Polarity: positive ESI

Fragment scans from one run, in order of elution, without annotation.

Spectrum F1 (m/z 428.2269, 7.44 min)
10-100%: 393.1940	379.1787	379.1312	375.1792	361.1639	343.1538	333.1685	319.1532	315.1580	301.1422.

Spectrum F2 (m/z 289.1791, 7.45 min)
0-10%: 173.0957. 10-100%: 289.1791	271.1688	231.1374	229.1579	229.1218	213.1269	149.0959	135.0802	83.0492.

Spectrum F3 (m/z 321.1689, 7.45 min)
10-100%: 321.1688	303.1583	275.1635	261.1479	257.1533	243.1374	229.1222	201.1270	187.1116	119.0853.

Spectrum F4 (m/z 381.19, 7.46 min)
10-100%: 381.1947	363.1799	346.1714	303.1587	285.1481	257.1531	225.1275	215.1068	135.0802	107.0852.

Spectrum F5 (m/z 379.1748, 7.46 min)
10-100%: 379.1731	361.1639	347.1479	301.1426	241.1217	227.1065	213.1279	199.1118	133.1009	119.0853.

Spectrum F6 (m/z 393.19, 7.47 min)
10-100%: 393.1890	375.1791	333.1691	329.1742	315.1587	297.1478	269.1532	187.1118	173.0956	107.0854.

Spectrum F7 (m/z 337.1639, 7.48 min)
10-100%: 337.1629	319.2263	319.1530	273.1478	259.1328	245.1535	231.1372	217.1221	199.1114	171.1165.

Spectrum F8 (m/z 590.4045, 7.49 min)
0-10%: 145.1009	132.0654	119.0855	95.0853	93.0697. 10-100%: 590.4092	572.3943	114.0549	107.0854	105.0699.

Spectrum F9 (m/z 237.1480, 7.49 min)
0-10%: 135.1166	93.0698. 10-100%: 237.1481	219.1378	177.1270	177.0908	159.1166	145.1009	125.0959	123.0802.

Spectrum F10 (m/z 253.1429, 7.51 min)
10-100%: 253.1417	235.1321	221.1168	193.1221	193.0855	175.1115	147.1167	133.1009	121.1010	119.0853.

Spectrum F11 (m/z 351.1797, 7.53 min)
10-100%: 351.1789	333.1685	319.1534	315.1576	287.1634	273.1479	159.1165	145.1010	109.0647	107.0854.

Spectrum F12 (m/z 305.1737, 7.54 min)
10-100%: 305.1738	287.1635	259.1689	245.1529	245.1165	241.1582	199.1115	171.1169	159.1166	157.1011.

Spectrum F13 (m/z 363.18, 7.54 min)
10-100%: 363.1792	345.1693	327.1581	317.1746	299.1636	285.1479	257.1535	197.1322	157.1011	107.0855.

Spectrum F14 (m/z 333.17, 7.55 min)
10-100%: 333.1683	315.1578	287.1634	273.1482	269.1532	255.1375	213.1268	171.1166	119.0854	107.0854.

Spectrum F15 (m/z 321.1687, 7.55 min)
10-100%: 321.1678	303.1583	285.1479	275.1635	261.1482	257.1528	243.1379	215.1427	145.1009	107.0853.

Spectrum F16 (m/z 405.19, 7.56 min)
10-100%: 405.1888	387.2690	387.1766	215.1626	215.1069	173.0961	119.0851	109.0647	107.0854	95.0855.

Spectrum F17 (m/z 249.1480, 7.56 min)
0-10%: 189.1269	189.0902	153.0907	107.0854	83.0855. 10-100%: 249.1475	231.1374	207.1376	111.0802	95.0490.

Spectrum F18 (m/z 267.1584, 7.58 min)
10-100%: 267.1583	235.1325	217.1221	207.1376	207.1015	193.1219	189.1270	175.1116	151.1115	97.0646.

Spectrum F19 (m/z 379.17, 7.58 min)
10-100%: 379.1722	361.1639	347.1477	333.1690	315.1580	301.1422	259.1324	255.1377	157.1011	107.0854.

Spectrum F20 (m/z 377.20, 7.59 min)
10-100%: 377.1947	359.1852	359.1471	341.1739	331.1899	313.1788	299.1633	253.1586	171.1165	107.0853.

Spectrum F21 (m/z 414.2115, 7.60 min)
10-100%: 397.1861	379.1736	365.1587	347.1481	333.1690	319.1531	301.1425	287.1270	259.1328	241.1215.

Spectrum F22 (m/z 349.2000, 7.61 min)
10-100%: 349.2008	331.1898	331.1529	313.1789	303.1584	285.1844	285.1481	257.1540	243.1375	107.0853.

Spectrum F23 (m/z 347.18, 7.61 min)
10-100%: 347.1842	329.1735	315.1168	311.1634	301.1784	283.1684	231.1895	171.1166	107.0852	93.0698.

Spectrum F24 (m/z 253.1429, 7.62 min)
10-100%: 253.1431	235.1325	221.1169	209.1167	193.1219	193.0857	175.1114	149.0959	147.1166	133.1009.

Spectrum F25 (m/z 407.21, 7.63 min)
10-100%: 407.2159	389.1987	329.1736	171.1164	161.0957	157.1008	147.0799	145.1010	119.0854	109.0646.

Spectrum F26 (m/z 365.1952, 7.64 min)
10-100%: 365.1952	347.1844	333.1330	329.1736	301.1787	287.1631	247.1069	171.1163	157.1010	133.1010.

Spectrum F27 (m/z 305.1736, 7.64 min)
10-100%: 305.1736	287.1635	259.1685	245.1527	245.1156	203.1063	199.1117	185.0957	157.1012	107.0854.

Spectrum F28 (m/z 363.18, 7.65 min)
10-100%: 363.1791	345.1691	331.1542	327.1584	317.1745	299.1635	285.1479	271.1680	157.1009	107.0852.

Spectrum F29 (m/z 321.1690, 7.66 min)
10-100%: 321.1678	303.1581	285.1481	275.1637	261.1483	261.1121	257.1530	243.1375	229.1220	201.1268.

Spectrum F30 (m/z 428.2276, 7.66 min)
10-100%: 393.1924	379.1786	379.1308	361.1640	347.1850	333.1692	333.1323	315.1582	301.1418	283.1314.

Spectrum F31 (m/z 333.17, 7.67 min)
10-100%: 333.1682	315.1950	315.1579	287.1635	273.1480	255.1373	213.1267	171.1166	157.1008	107.0853.

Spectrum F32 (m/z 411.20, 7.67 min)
10-100%: 411.2001	301.1432	213.0914	203.1061	189.0907	173.0958	123.0806	119.0853	107.0856	93.0698.

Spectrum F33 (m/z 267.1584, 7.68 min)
10-100%: 267.1584	249.1484	235.1325	217.1221	207.1376	193.1220	189.1272	151.1115	97.0647	93.0697.

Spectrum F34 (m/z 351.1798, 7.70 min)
10-100%: 351.1792	333.2055	333.1684	319.1534	287.1630	273.1477	255.1374	157.1007	107.0853	93.0698.

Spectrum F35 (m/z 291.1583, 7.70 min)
10-100%: 273.1840	273.1480	245.1533	231.1374	231.1015	213.1272	185.1320	171.1165	157.1010	109.1011.

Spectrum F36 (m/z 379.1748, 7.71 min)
10-100%: 379.1729	361.1988	361.1646	301.1429	241.1228	227.1062	157.1010	145.1006	119.0852	107.0853.

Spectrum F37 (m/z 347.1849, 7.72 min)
10-100%: 347.1843	329.1742	315.1587	301.1784	287.1632	283.1686	269.1529	171.1168	107.0854	95.0854.

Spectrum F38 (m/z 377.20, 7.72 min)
10-100%: 377.1946	359.1845	341.1743	313.1793	299.1633	271.1682	171.1164	145.1008	119.0853	95.0855.

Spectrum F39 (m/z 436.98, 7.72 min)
0-10%: 325.0053	186.9976	110.0182	109.0106	101.0152	96.9605. 10-100%: 180.9638	146.9760	144.9871	113.0595.

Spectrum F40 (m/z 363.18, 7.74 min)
10-100%: 363.1785	345.2060	345.1686	327.1584	317.1745	299.1633	285.1479	171.1165	157.1009	119.0853.

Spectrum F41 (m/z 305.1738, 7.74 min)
10-100%: 305.1738	287.1634	259.1686	245.1532	245.1156	199.1113	171.1164	157.1007	145.1011	109.0647.

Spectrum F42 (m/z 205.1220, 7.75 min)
0-10%: 159.1166	147.0802	145.1009	131.0854	121.1010	119.0853	107.0853. 10-100%: 205.1220	163.1115	85.0284.

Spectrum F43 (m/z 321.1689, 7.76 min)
10-100%: 321.1674	303.1582	275.1635	261.1479	257.1533	243.1376	173.0958	159.1166	145.1010	119.0853.

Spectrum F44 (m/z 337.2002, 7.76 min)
10-100%: 337.2003	319.1530	259.1324	235.1325	217.1223	207.1377	189.1272	161.0958	151.0752	97.0284.

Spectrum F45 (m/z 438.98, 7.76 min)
0-10%: 327.0021	180.9637	148.9732	110.0183	109.0105	98.9573. 10-100%: 182.9606	146.9845	144.9871	113.0595.

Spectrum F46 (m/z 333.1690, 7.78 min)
10-100%: 333.1677	315.1946	315.1582	287.1638	273.1479	269.1531	213.1267	157.1010	107.0854	85.0648.

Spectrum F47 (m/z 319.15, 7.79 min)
10-100%: 301.1789	301.1428	283.1686	273.1840	273.1480	259.1330	213.1271	171.1165	119.0853	107.0853.

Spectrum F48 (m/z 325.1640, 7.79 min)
10-100%: 325.1660	293.1380	275.1272	265.1430	247.1321	233.1166	215.1064	209.1167	205.1220	187.1113.

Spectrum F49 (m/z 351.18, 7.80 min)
10-100%: 351.1792	333.1688	319.1540	315.1582	305.1738	287.1636	277.1419	273.1479	171.1163	157.1011.

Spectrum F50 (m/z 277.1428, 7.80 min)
10-100%: 277.1422	259.1319	231.1376	217.1221	217.0868	203.1063	199.1114	175.1112	171.1166	157.1010.

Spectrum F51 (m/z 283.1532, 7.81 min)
10-100%: 233.1169	223.1322	209.0805	205.1221	191.1062	179.1064	165.0908	149.0595	109.0647	107.0854.

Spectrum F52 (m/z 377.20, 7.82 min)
10-100%: 377.1946	359.1845	345.1687	341.1744	313.1790	299.1630	285.1482	171.1164	133.1010	119.0852.

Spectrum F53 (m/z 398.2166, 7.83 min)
10-100%: 381.1920	363.1794	349.1641	345.1685	331.1531	321.1688	317.1740	303.1578	285.1480	157.1009.

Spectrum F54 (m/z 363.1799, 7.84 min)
10-100%: 363.1783	345.1688	317.1743	303.1583	299.1633	285.1481	257.1528	243.1373	171.1165	83.0492.

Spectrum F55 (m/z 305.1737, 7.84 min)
10-100%: 305.1736	287.1635	259.1685	245.1535	245.1157	199.1117	185.1322	171.1165	159.1166	157.1011.

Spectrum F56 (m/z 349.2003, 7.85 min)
10-100%: 349.2002	331.1894	331.1533	313.1789	289.1429	243.1378	229.1221	173.0958	151.0750	145.1008.

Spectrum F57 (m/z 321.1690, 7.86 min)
10-100%: 321.1675	303.1583	289.1437	275.1637	261.1482	257.1531	243.1375	215.1431	173.0959	119.0851.

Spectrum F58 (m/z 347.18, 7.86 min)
10-100%: 347.1845	329.1741	311.1634	301.1791	287.1636	283.1687	269.1532	199.1119	159.1162	133.1009.

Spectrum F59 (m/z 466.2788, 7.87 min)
0-10%: 430.2604	222.1491	142.0859	125.0597	124.0754	84.0444. 10-100%: 466.2802	448.2689	234.1488	102.0548.

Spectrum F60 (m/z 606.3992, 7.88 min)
0-10%: 95.0490. 10-100%: 606.3999	588.3905	207.0683	146.0528	145.0493	140.1068	127.0388	122.0962	87.0074.

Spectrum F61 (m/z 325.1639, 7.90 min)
10-100%: 325.1657	293.1380	265.1428	233.1169	215.1067	205.1221	191.1064	187.1118	137.0595	97.0646.

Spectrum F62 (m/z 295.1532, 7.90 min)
10-100%: 295.1526	277.1429	263.1266	245.1170	235.1321	217.1223	203.1062	197.0806	175.1113	161.0958.

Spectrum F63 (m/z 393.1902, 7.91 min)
10-100%: 393.1873	375.1763	361.1643	343.1538	315.1581	255.1379	213.1266	145.1008	109.0645	107.0853.

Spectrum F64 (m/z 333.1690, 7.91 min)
10-100%: 333.1681	315.1949	315.1582	301.1795	287.1635	283.1684	255.1377	185.1324	157.1009	107.0853.

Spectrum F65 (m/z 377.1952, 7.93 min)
10-100%: 377.1948	359.1855	345.1690	341.1735	327.1583	313.1791	299.1633	271.1691	161.0956	119.0852.

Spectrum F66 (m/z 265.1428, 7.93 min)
10-100%: 265.1430	247.1323	233.1165	219.1374	205.1220	191.1066	187.1115	159.1166	151.0752	145.1010.

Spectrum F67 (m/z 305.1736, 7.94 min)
10-100%: 305.1740	287.1635	259.1684	245.1526	245.1165	227.1429	199.1110	171.1165	159.1166	157.1011.

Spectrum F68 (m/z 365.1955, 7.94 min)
10-100%: 365.1951	347.1848	329.1737	301.1790	287.1633	269.1533	171.1161	157.1011	119.0853	107.0853.

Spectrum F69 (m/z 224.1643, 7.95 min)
0-10%: 180.1380	178.1223	163.0988	152.1067	150.0909	148.0752	136.0755. 10-100%: 224.1642	206.1536	164.1066.

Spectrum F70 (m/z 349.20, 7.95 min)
10-100%: 349.2005	331.1896	331.1527	313.1788	285.1842	271.1665	271.1328	243.1373	157.1010	151.0752.

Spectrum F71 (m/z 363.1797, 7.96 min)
10-100%: 363.1788	345.1691	331.1533	317.1740	303.1588	285.1477	257.1530	157.1008	143.0698	119.0854.

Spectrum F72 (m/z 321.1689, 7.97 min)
10-100%: 321.1684	303.1584	275.1634	261.1473	243.1379	229.1219	159.1165	145.1011	119.0853	107.0854.

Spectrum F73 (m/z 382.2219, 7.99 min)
0-10%: 283.1678	217.1220	195.1377	147.1168. 10-100%: 365.1959	347.1850	319.1892	301.1787	291.1946	273.1841.

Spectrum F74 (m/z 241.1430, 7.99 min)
10-100%: 241.1425	223.1322	205.1221	181.1219	177.1271	163.1115	135.1165	125.0959	121.1010	107.0853.

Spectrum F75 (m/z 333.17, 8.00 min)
10-100%: 333.1681	315.1953	315.1585	287.1636	273.1482	255.1377	227.1423	213.1271	171.1163	157.1008.

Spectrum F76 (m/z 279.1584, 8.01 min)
10-100%: 279.1578	264.2319	261.1481	247.1324	233.1528	219.1379	187.1113	173.1324	159.1165	159.0804.

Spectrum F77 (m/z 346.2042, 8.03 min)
0-10%: 159.0473	135.1166. 10-100%: 346.2043	328.1934	298.2004	194.0843	176.0737	158.0632	128.0704	110.0599.

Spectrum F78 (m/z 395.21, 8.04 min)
10-100%: 395.2138	377.1982	229.1219	217.1217	173.0956	171.1163	165.0909	133.1009	121.1007	119.0853.

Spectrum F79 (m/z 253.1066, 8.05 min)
10-100%: 235.1323	225.1116	193.1220	193.0856	179.0700	165.0908	151.0752	149.0959	119.0854	105.0697.

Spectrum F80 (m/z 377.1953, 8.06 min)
10-100%: 377.1942	359.1852	327.1584	313.1795	299.1630	257.1528	171.1162	119.0853	107.0855	81.0699.

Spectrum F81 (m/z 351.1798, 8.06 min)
10-100%: 351.1792	333.1689	319.1533	301.1429	273.1479	213.1272	159.1166	145.1011	119.0853	107.0855.

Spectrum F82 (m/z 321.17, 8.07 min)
10-100%: 321.1682	303.1583	289.1435	275.1638	261.1484	257.1532	243.1375	201.1268	173.0961	133.1009.

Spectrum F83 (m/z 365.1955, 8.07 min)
10-100%: 365.1950	347.1842	329.1739	301.1789	287.1632	269.1531	245.1167	157.1008	119.0855	107.0854.

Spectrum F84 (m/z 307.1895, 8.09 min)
10-100%: 307.1891	289.1789	289.1427	275.1272	247.1321	229.1222	215.1058	187.1114	173.0960	157.1220.

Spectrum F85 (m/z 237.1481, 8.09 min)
0-10%: 219.1374	109.1010	107.0854. 10-100%: 237.1480	205.1221	177.1271	177.0914	163.1114	159.1165	121.0645.

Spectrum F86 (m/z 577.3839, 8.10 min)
0-10%: 523.3555	112.0758	109.0649	95.0492	93.0701. 10-100%: 577.3876	559.3735	541.3619	529.3629	198.1488.

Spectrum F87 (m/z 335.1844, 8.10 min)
10-100%: 335.1842	317.1740	303.1581	289.1789	271.1690	257.1528	243.1380	215.1427	159.1166	157.1010.

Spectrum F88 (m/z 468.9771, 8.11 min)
0-10%: 326.9509	300.9719	186.0155	175.0751	168.0053	146.0722	119.0853. 10-100%: 468.9771	174.0673	169.0129.

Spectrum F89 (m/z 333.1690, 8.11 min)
10-100%: 333.1691	315.1948	315.1581	301.1433	287.1635	273.1480	255.1372	227.1424	213.1268	171.1169.

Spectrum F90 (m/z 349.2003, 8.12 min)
10-100%: 349.2000	331.1895	313.1790	289.1433	285.1843	271.1678	271.1324	145.1008	119.0853	107.0854.

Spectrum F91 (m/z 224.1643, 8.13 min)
0-10%: 178.1222	163.0990	152.1068	150.0911	138.0911	136.0752	110.0599. 10-100%: 224.1643	206.1537	164.1066.

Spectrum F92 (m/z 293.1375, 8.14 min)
10-100%: 293.1373	275.1273	261.1114	243.1010	233.1168	219.1013	215.1063	201.0905	187.1112	141.0544.

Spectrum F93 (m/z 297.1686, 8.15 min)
10-100%: 265.1428	219.1375	205.1221	205.0856	193.1219	187.1112	177.0908	171.1015	139.0751	111.0803.

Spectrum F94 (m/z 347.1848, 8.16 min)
10-100%: 347.1844	329.1740	301.1789	287.1633	283.1684	171.1168	133.1010	121.0283	107.0855	93.0698.

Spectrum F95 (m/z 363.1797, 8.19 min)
10-100%: 363.1781	345.1690	331.1527	317.1733	303.1585	299.1632	285.1475	243.1380	157.1010	107.0854.

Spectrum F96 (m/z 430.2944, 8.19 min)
10-100%: 430.2939	121.1010	121.0646	112.0755	109.0646	107.0854	96.0806	95.0490	93.0697	81.0335.

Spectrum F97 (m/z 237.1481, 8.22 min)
10-100%: 237.1475	219.1377	191.1428	179.1063	177.1272	177.0908	159.1168	149.0959	121.1010	107.0854.

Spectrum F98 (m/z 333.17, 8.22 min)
10-100%: 333.1675	315.1946	315.1578	287.1635	273.1478	269.1530	255.1376	171.1163	157.1010	85.0647.

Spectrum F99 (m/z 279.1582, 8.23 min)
10-100%: 279.1587	261.1477	247.1318	233.1533	219.1372	201.1268	187.1114	159.1167	145.1011	97.0646.

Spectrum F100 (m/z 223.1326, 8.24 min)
10-100%: 223.1322	205.1221	191.1063	181.1219	163.1116	145.1011	135.1165	125.0959	121.1010	107.0854.
